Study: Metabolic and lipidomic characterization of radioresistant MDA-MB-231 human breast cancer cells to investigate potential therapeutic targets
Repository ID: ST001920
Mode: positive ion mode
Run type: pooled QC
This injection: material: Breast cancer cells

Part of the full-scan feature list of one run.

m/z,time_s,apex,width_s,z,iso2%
639.3,71,1.7e4,6,-,-
754.4,71,1.6e4,7,-,-
686.8,71,1.4e4,6,-,-
1039.3,71,1.4e4,5,-,-
841.5,71,1.3e4,1,-,-
505.5,71,1.2e4,1,-,-
703.9,71,1.2e4,3,-,-
692.5,71,1.2e4,1,-,-
647.7,71,1.1e4,1,-,-
718.2,71,2.0e4,3,-,-
824.9,71,2.0e4,6,-,-
1042.8,71,1.8e4,4,1,-
772.5,71,1.7e4,4,-,-
1069.8,71,1.6e4,3,-,-
641.0,71,1.5e4,12,-,-
826.7,71,1.4e4,4,1,-
504.6,71,1.3e4,2,-,-
623.2,71,1.2e4,2,-,-
825.4,71,1.2e4,4,-,-
894.2,71,1.2e4,4,-,-
672.1,71,1.2e4,1,-,-
668.1,71,1.1e4,4,-,-
720.0,71,2.3e4,2,-,-
537.2,71,1.9e4,6,-,-
639.8,71,1.6e4,7,-,-
911.6,71,1.5e4,1,-,-
1058.9,71,1.5e4,3,-,-
564.9,71,1.5e4,10,-,-
778.3,71,1.5e4,5,-,-
1155.6,71,1.4e4,5,-,-
586.0,71,1.4e4,7,-,-
843.4,71,1.3e4,3,-,-
1031.6,71,1.3e4,2,-,-
1027.6,71,1.3e4,3,-,-
985.2,71,2.1e4,6,-,-
811.6,71,2.0e4,8,-,-
834.5,71,1.9e4,7,-,-
809.6,71,1.8e4,9,-,-
580.6,71,1.2e4,1,-,-
670.1,71,1.5e4,2,-,-
1070.7,71,1.5e4,5,-,-
685.0,71,1.4e4,3,-,-
1041.6,71,1.4e4,6,-,-
752.4,71,1.3e4,5,-,-
1025.7,71,1.3e4,0,-,-
1044.3,71,1.3e4,5,-,-
533.3,71,1.2e4,1,-,-
600.1,71,1.2e4,2,-,-
613.5,71,1.2e4,1,-,-
1035.1,71,2.2e4,7,1,-
591.0,71,1.7e4,8,-,-
627.3,71,1.5e4,5,-,-
829.7,71,1.4e4,3,-,-
599.0,71,1.4e4,7,-,-
1168.6,71,1.4e4,2,-,-
1030.7,71,1.4e4,2,-,-
794.5,71,1.3e4,7,-,-
944.8,71,1.3e4,1,-,-
775.9,71,1.3e4,8,-,-
793.7,71,1.3e4,0,-,-
616.1,71,1.3e4,4,-,-
1088.7,71,1.3e4,1,-,-
844.2,71,1.2e4,1,-,-
1029.2,71,1.1e4,3,-,-
680.5,71,1.1e4,1,-,-
508.6,71,1.9e4,6,-,-
730.5,71,1.6e4,7,-,-
750.3,71,1.5e4,6,-,-
797.5,71,1.5e4,1,-,-
769.4,71,1.4e4,8,-,-
598.7,71,1.4e4,9,-,-
718.4,72,2.4e4,6,-,-
579.5,72,2.2e4,9,-,-
772.6,72,1.8e4,4,-,-
504.6,72,1.6e4,3,-,-
730.5,72,1.6e4,7,-,-
1169.3,72,1.5e4,4,-,-
1038.5,72,1.5e4,4,1,-
734.0,72,1.4e4,1,-,-
1069.2,72,1.4e4,2,-,-
986.4,72,1.3e4,3,-,-
1042.6,72,1.3e4,4,-,-
1155.1,72,1.2e4,3,-,-
813.2,72,1.2e4,3,-,-
1032.8,72,1.2e4,1,-,-
808.6,72,2.2e4,8,-,-
816.1,72,2.2e4,8,-,-
795.9,72,2.1e4,5,-,-
770.7,72,1.7e4,1,-,-
685.9,72,1.7e4,2,-,-
895.2,72,1.7e4,2,-,-
613.2,72,1.6e4,4,-,-
676.2,72,1.5e4,2,-,-
676.8,72,1.3e4,7,-,-
630.8,72,1.3e4,9,-,-
585.1,72,2.2e4,13,-,-
757.9,72,2.2e4,4,-,-
480.7,72,1.6e4,3,-,-
600.5,72,1.6e4,9,-,-
565.2,72,1.5e4,10,-,-
596.5,72,1.4e4,12,-,-
898.3,72,1.4e4,1,-,-
1088.2,72,1.3e4,3,1,-
780.4,72,1.3e4,10,-,-
1028.7,72,1.3e4,2,-,-
591.5,72,1.3e4,3,-,-
645.0,72,1.2e4,3,-,-
770.4,72,1.2e4,5,-,-
858.8,72,1.2e4,1,-,-
749.3,72,1.2e4,3,-,-
628.3,72,1.1e4,1,-,-
943.4,72,1.1e4,1,-,-
822.8,72,2.1e4,7,-,-
747.3,72,1.8e4,5,-,-
798.9,72,1.7e4,1,-,-
1169.0,72,1.7e4,2,-,-
807.5,72,1.5e4,4,-,-
812.5,72,1.4e4,8,-,-
590.3,72,1.3e4,1,-,-
1033.7,72,1.3e4,1,-,-
622.4,72,1.2e4,3,-,-
851.1,72,1.2e4,1,-,-
807.8,72,1.1e4,2,-,-
1040.3,72,1.1e4,4,-,-
1104.4,72,1.1e4,1,-,-
648.7,72,1.1e4,3,-,-
895.4,72,2.3e4,6,-,-
593.2,72,2.2e4,4,-,-
625.3,72,2.0e4,3,-,-
703.3,72,2.0e4,2,-,-
840.6,72,1.6e4,9,-,-
724.4,72,1.4e4,3,-,-
1072.2,72,1.3e4,5,-,-
1043.3,72,1.2e4,4,-,-
836.8,72,1.2e4,2,-,-
626.9,72,2.2e4,5,-,-
612.0,72,2.0e4,2,-,-
774.6,72,1.9e4,12,-,-
797.8,72,1.6e4,8,-,-
792.1,72,1.4e4,1,-,-
813.3,72,1.3e4,2,-,-
848.9,72,1.3e4,1,-,-
813.9,72,1.9e4,2,-,-
766.3,72,1.5e4,3,-,-
625.5,72,1.5e4,4,-,-
829.2,72,1.4e4,4,-,-
687.1,72,1.3e4,4,-,-
614.0,72,1.2e4,2,-,-
642.1,72,1.2e4,4,-,-
837.3,72,1.1e4,2,-,-
815.4,72,2.0e4,5,-,-
799.1,72,1.9e4,5,-,-
704.4,72,1.9e4,8,-,-
744.6,72,1.9e4,4,-,-
832.6,72,1.9e4,16,-,-
640.7,72,1.6e4,4,-,-
986.4,72,1.6e4,6,-,-
626.2,72,1.6e4,4,-,-
1015.1,72,1.6e4,5,1,-
1070.3,72,1.6e4,1,-,-
686.2,72,1.5e4,9,-,-
671.1,72,1.5e4,2,-,-
633.9,72,1.4e4,2,-,-
675.7,72,1.2e4,5,-,-
1063.8,72,1.2e4,1,-,-
836.3,72,1.2e4,3,-,-
1035.3,73,2.4e4,2,-,-
833.0,73,1.9e4,7,1,-
616.9,73,1.6e4,8,-,-
531.8,73,1.6e4,3,-,-
777.0,73,1.5e4,7,-,-
707.5,73,1.5e4,3,-,-
586.2,73,1.5e4,5,-,-
985.7,73,1.4e4,4,-,-
806.0,73,1.4e4,5,-,-
766.5,73,1.2e4,4,-,-
984.0,73,1.2e4,1,-,-
1169.7,73,1.2e4,1,-,-
842.1,73,1.2e4,2,-,-
678.3,73,1.2e4,2,-,-
629.2,73,1.2e4,1,-,-
768.6,73,2.3e4,5,-,-
795.6,73,1.9e4,4,-,-
600.8,73,1.8e4,6,-,-
806.3,73,1.7e4,9,-,-
686.4,73,1.5e4,4,-,-
722.2,73,1.2e4,7,-,-
1058.3,73,1.1e4,3,-,-
781.6,73,1.1e4,2,-,-
1098.6,73,1.1e4,1,-,-
844.8,73,1.1e4,2,-,-
1036.9,73,1.9e4,10,-,-
1034.7,73,1.9e4,6,-,-
808.9,73,1.8e4,3,-,-
773.0,73,1.5e4,7,-,-
782.0,73,1.5e4,2,-,-
735.5,73,1.4e4,4,-,-
1071.7,73,1.4e4,3,1,-
777.4,73,1.4e4,1,-,-
1019.5,73,1.2e4,4,1,-
1041.2,73,1.2e4,1,-,-
1044.8,73,1.1e4,2,-,-
608.0,73,2.3e4,11,-,-
806.4,73,1.7e4,6,-,-
796.2,73,1.6e4,5,-,-
623.1,73,1.5e4,5,-,-
686.0,73,1.4e4,4,-,-
597.9,73,1.2e4,8,-,-
1073.1,73,1.2e4,2,-,-
613.0,73,2.0e4,10,-,-
685.2,73,1.9e4,3,-,-
815.6,73,1.8e4,8,-,-
590.7,73,1.7e4,8,-,-
824.0,73,1.7e4,13,-,-
1029.0,73,1.6e4,1,-,-
1169.4,73,1.6e4,3,1,-
1073.7,73,1.5e4,1,-,-
586.3,73,1.2e4,3,-,-
984.7,73,1.1e4,3,-,-
943.7,73,1.1e4,3,-,-
834.3,73,2.3e4,7,-,-
504.6,73,2.1e4,4,-,-
1036.0,73,2.0e4,7,-,-
814.4,73,2.0e4,3,-,-
608.0,73,2.0e4,9,-,-
896.4,73,2.0e4,6,-,-
809.4,73,1.6e4,7,-,-
580.8,73,1.3e4,2,-,-
638.9,73,1.3e4,5,-,-
522.8,73,1.3e4,2,-,-
840.6,73,1.2e4,6,-,-
1071.2,73,1.1e4,8,-,-
961.6,73,1.1e4,1,-,-
1056.9,73,1.1e4,2,-,-
820.9,73,2.0e4,6,-,-
684.1,73,1.9e4,6,-,-
833.9,73,1.8e4,9,-,-
684.9,73,1.7e4,3,-,-
776.4,73,1.7e4,9,-,-
671.4,73,1.6e4,7,-,-
522.5,73,1.6e4,12,-,-
831.0,73,1.6e4,8,-,-
841.2,73,1.3e4,3,-,-
649.0,73,1.2e4,2,-,-
688.2,73,1.2e4,4,-,-
1055.4,73,1.1e4,6,-,-
796.6,73,2.1e4,5,1,-
815.2,73,2.1e4,2,-,-
895.4,73,2.1e4,7,1,-
1036.0,73,1.9e4,10,-,-
1168.3,73,1.8e4,7,-,-
775.8,73,1.7e4,10,-,-
790.7,73,1.7e4,5,-,-
627.6,73,1.6e4,6,1,-
811.6,73,1.6e4,5,-,-
640.4,73,1.4e4,4,-,-
894.2,73,1.2e4,4,-,-
832.0,74,1.9e4,10,-,-
831.9,74,1.7e4,12,-,-
792.4,74,1.6e4,5,-,-
730.6,74,1.4e4,5,-,-
807.5,74,1.4e4,3,-,-
943.9,74,1.4e4,3,-,-
606.4,74,1.4e4,4,-,-
537.4,74,1.3e4,2,-,-
1041.7,74,1.3e4,3,-,-
944.1,74,1.3e4,8,-,-
535.2,74,1.2e4,7,-,-
836.4,74,1.2e4,1,-,-
919.8,74,1.1e4,1,-,-
817.1,74,2.3e4,13,-,-
775.0,74,1.9e4,13,-,-
591.0,74,1.6e4,7,-,-
1072.0,74,1.6e4,5,-,-
812.5,74,1.5e4,6,-,-
607.5,74,1.5e4,3,-,-
795.5,74,1.5e4,5,-,-
842.9,74,1.4e4,4,-,-
598.2,74,1.4e4,8,-,-
1064.9,74,1.4e4,0,-,-
823.5,74,1.1e4,2,-,-
1088.6,74,1.1e4,2,-,-
706.5,74,2.3e4,7,-,-
810.6,74,2.1e4,8,-,-
810.8,74,1.7e4,1,-,-
642.2,74,1.4e4,2,-,-
1038.3,74,1.3e4,2,-,-
705.4,74,1.3e4,3,-,-
1032.8,74,1.2e4,1,-,-
590.2,74,1.2e4,2,-,-
671.9,74,1.2e4,2,-,-
752.2,74,1.1e4,3,-,-
703.5,74,2.2e4,8,-,-
814.7,74,2.1e4,4,-,-
576.8,74,2.1e4,11,-,-
833.2,74,2.0e4,4,-,-
595.9,74,1.9e4,8,-,-
626.7,74,1.8e4,12,-,-
747.6,74,1.8e4,7,-,-
615.1,74,1.7e4,10,-,-
1157.4,74,1.7e4,1,-,-
704.6,74,1.7e4,9,1,-
625.7,74,1.6e4,13,-,-
1035.8,74,1.6e4,3,1,-
806.4,74,1.5e4,12,1,-
580.1,74,1.4e4,3,-,-
763.5,74,1.4e4,3,1,-
677.2,74,1.4e4,5,-,-
680.2,74,1.3e4,2,-,-
550.9,74,1.3e4,1,-,-
583.0,74,1.3e4,1,-,-
731.5,74,1.2e4,3,-,-
944.8,74,1.2e4,1,-,-
1055.8,74,1.2e4,4,-,-
756.5,74,1.2e4,8,-,-
1084.5,74,1.1e4,2,-,-
826.9,74,1.1e4,4,-,-
1007.9,74,1.1e4,2,-,-
983.3,74,1.1e4,4,-,-
896.0,74,2.3e4,5,1,-
985.5,74,2.3e4,7,-,-
564.1,74,2.2e4,7,-,-
837.6,74,2.1e4,2,1,-
577.1,74,2.0e4,5,-,-
748.5,74,2.0e4,9,-,-
626.9,74,1.8e4,1,-,-
625.2,74,1.7e4,2,-,-
598.6,74,1.5e4,5,-,-
617.3,74,1.4e4,1,-,-
987.3,74,1.4e4,10,-,-
793.2,74,1.4e4,5,-,-
1056.6,74,1.3e4,2,-,-
1027.1,74,1.2e4,5,1,-
843.1,74,1.2e4,1,-,-
585.1,74,2.4e4,8,-,-
796.8,74,2.1e4,2,-,-
821.1,74,2.1e4,5,-,-
1037.1,74,2.1e4,4,-,-
732.0,74,2.1e4,3,-,-
774.6,74,2.1e4,5,-,-
985.2,74,2.1e4,3,-,-
586.1,74,1.6e4,5,-,-
748.5,74,1.6e4,5,1,-
794.5,74,1.6e4,7,1,-
1037.6,74,1.5e4,4,1,-
1041.9,74,1.4e4,8,-,-
624.5,74,1.4e4,3,-,-
633.0,74,1.3e4,10,-,-
825.9,74,1.2e4,2,-,-
806.8,74,1.2e4,2,-,-
1026.7,74,1.2e4,1,-,-
830.2,74,1.1e4,3,-,-
828.7,74,1.1e4,2,-,-
657.0,74,1.1e4,3,-,-
921.7,74,1.1e4,1,-,-
703.4,74,2.0e4,5,-,-
823.1,74,1.9e4,7,-,-
632.9,74,1.5e4,1,-,-
480.6,74,1.4e4,4,-,-
680.0,74,1.4e4,4,-,-
1044.4,74,1.3e4,6,-,-
750.3,74,1.3e4,3,-,-
1039.1,74,1.2e4,7,-,-
833.4,74,1.8e4,4,-,-
835.3,74,1.3e4,4,-,-
606.4,74,1.3e4,8,-,-
608.5,75,1.8e4,1,-,-
684.1,75,1.6e4,5,-,-
744.3,75,1.5e4,6,-,-
1057.5,75,1.2e4,2,-,-
615.0,75,1.7e4,3,-,-
642.5,75,1.5e4,4,-,-
600.8,75,1.5e4,1,-,-
836.8,75,1.5e4,4,-,-
565.4,75,1.4e4,3,-,-
1168.2,75,1.3e4,7,-,-
520.8,75,1.2e4,1,-,-
840.9,75,1.2e4,2,-,-
784.7,75,2.3e4,3,-,-
832.2,75,1.8e4,3,-,-
1073.3,75,1.7e4,2,-,-
746.8,75,1.6e4,1,-,-
830.6,75,1.6e4,7,-,-
1016.2,75,1.2e4,1,-,-
824.2,75,1.6e4,5,-,-
810.1,75,1.6e4,7,-,-
777.4,75,1.2e4,3,-,-
985.7,75,1.1e4,1,-,-
642.5,75,1.1e4,2,-,-
780.5,75,1.6e4,6,-,-
624.0,75,1.4e4,2,-,-
615.6,75,1.3e4,3,-,-
1060.5,75,1.2e4,2,-,-
630.9,75,1.2e4,4,-,-
581.0,75,1.2e4,4,-,-
576.4,75,2.1e4,6,-,-
563.7,75,1.7e4,2,-,-
986.3,75,1.5e4,3,-,-
783.1,75,1.3e4,1,-,-
1086.9,75,1.1e4,1,-,-
